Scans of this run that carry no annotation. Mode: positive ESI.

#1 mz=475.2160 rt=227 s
475.216 (100) | 472.260 (37) | 472.759 (32) | 102.093 (26)
403.199 (14) | 473.262 (12) | 473.202 (8) | 123.119 (7)

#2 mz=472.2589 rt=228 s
472.259 (100) | 469.752 (23) | 469.249 (19) | 102.093 (9)
470.255 (6) | 123.118 (5) | 403.191 (4) | 177.114 (4)
89.062 (4)

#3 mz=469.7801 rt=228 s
89.062 (100) | 133.088 (84) | 102.092 (62) | 202.111 (47)
144.079 (42)

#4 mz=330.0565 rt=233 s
156.080 (100) | 311.085 (58) | 156.011 (56) | 108.046 (53)
230.050 (31) | 92.051 (28) | 248.057 (28) | 142.124 (26)
157.079 (23) | 250.004 (20) | 324.076 (17) | 216.036 (17)
245.107 (16) | 154.063 (16) | 127.053 (15) | 155.070 (15)
214.088 (15) | 99.043 (15)

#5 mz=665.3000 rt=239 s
665.298 (100) | 622.032 (12) | 602.022 (2) | 475.220 (2)
129.104 (2) | 245.097 (2) | 662.342 (1) | 623.036 (1)
84.082 (1) | 663.278 (1)

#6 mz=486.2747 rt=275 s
486.274 (100) | 484.257 (11) | 428.855 (7) | 368.883 (5)

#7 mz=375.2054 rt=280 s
375.204 (100) | 135.066 (12) | 134.059 (7) | 331.221 (4)

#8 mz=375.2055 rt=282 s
375.205 (100) | 373.190 (12) | 135.067 (5) | 121.052 (3)
134.059 (2)

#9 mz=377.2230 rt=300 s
377.222 (100) | 375.204 (11) | 303.154 (5) | 331.221 (3)

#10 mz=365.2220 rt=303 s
365.221 (100) | 195.120 (16) | 363.214 (8) | 282.182 (6)
84.051 (4)

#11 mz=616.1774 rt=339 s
616.178 (100) | 557.165 (25) | 558.170 (10) | 614.187 (7)
540.003 (7) | 555.175 (3) | 476.000 (3) | 477.991 (3)
393.973 (2) | 558.016 (2) | 415.971 (1) | 287.948 (1)
455.986 (1)

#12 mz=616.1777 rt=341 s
616.177 (100) | 557.164 (33) | 558.165 (11) | 614.182 (7)
555.167 (3) | 540.003 (3) | 559.167 (2) | 558.012 (2)
477.991 (1) | 475.997 (1) | 498.153 (1)

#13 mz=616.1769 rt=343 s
616.177 (100) | 557.164 (27) | 558.166 (10) | 614.182 (6)
559.167 (2) | 555.169 (2) | 498.150 (1) | 556.173 (1)

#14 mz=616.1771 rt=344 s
616.177 (100) | 557.165 (27) | 558.167 (11) | 614.182 (7)
559.172 (2) | 555.170 (2) | 498.150 (1)

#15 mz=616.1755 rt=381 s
616.178 (100) | 557.164 (49) | 558.169 (23) | 540.003 (17)
477.985 (15) | 614.185 (11) | 455.988 (10) | 572.150 (6)
533.448 (5) | 558.024 (5) | 475.992 (5)

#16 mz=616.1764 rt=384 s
616.178 (100) | 540.007 (32) | 557.167 (23) | 558.017 (12)
558.168 (11) | 393.973 (10) | 475.990 (9) | 455.985 (7)
614.182 (6) | 477.997 (6) | 184.074 (5) | 373.961 (5)

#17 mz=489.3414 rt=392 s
489.340 (100) | 269.249 (12) | 419.179 (5) | 401.168 (2)
437.188 (2) | 102.094 (2) | 129.068 (1)

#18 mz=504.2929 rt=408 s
283.265 (100) | 504.290 (35) | 284.268 (23) | 184.076 (17)
380.315 (10) | 86.096 (6) | 104.106 (6) | 501.768 (6)
102.091 (5) | 181.027 (5) | 86.062 (5)

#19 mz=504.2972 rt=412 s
283.265 (100) | 504.298 (26) | 284.268 (21) | 102.093 (11)
380.314 (5)

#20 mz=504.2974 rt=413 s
283.265 (100) | 504.298 (24) | 284.267 (23) | 102.093 (11)
380.315 (7) | 206.069 (3)

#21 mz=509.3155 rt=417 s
509.314 (100) | 507.303 (18) | 283.265 (7) | 339.292 (4)
284.270 (3) | 206.070 (2) | 184.076 (2) | 188.063 (2)
370.332 (2)

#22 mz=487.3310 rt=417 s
410.325 (100) | 283.264 (25) | 145.102 (24) | 132.103 (21)
411.327 (17) | 119.088 (8) | 284.265 (7) | 256.172 (6)
419.179 (6) | 402.278 (5) | 485.285 (5) | 230.070 (5)
437.191 (5) | 157.102 (4) | 487.326 (4) | 143.087 (4)
98.064 (4) | 230.156 (4)

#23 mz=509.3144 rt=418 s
509.314 (100) | 507.298 (17) | 339.294 (3) | 134.061 (2)

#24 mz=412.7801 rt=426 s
297.280 (100) | 85.029 (19) | 337.207 (13) | 298.283 (10)
355.287 (6) | 319.198 (4) | 338.210 (4) | 363.222 (3)

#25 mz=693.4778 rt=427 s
693.476 (100) | 184.074 (14) | 311.294 (10) | 185.079 (3)

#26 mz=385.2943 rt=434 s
385.294 (100) | 283.264 (15) | 284.264 (3) | 297.280 (3)

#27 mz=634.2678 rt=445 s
311.297 (100) | 634.267 (51) | 510.285 (40) | 368.354 (20)
312.298 (19) | 204.031 (16) | 511.287 (11) | 142.941 (7)
369.358 (5)

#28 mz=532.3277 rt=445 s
311.296 (100) | 312.300 (25) | 532.329 (25) | 102.093 (15)
331.220 (6) | 408.343 (5)

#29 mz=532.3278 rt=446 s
311.297 (100) | 532.328 (32) | 312.299 (18) | 102.091 (14)
408.348 (10) | 449.187 (5)

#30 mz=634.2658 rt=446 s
311.296 (100) | 510.284 (57) | 634.267 (46) | 204.033 (26)
312.301 (25) | 368.356 (18) | 511.289 (13) | 142.940 (9)
184.076 (6) | 308.007 (5) | 244.028 (4) | 313.307 (3)

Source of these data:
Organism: Mus musculus
Instrument: impact
Preparation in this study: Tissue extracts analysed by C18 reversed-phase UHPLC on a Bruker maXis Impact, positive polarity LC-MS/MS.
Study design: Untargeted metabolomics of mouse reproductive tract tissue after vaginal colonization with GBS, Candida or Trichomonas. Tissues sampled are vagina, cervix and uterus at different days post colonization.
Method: C18 RP-UHPLC positive maXis Impact
Material: vagina
Treatment: Trichomonas colonization
Accession: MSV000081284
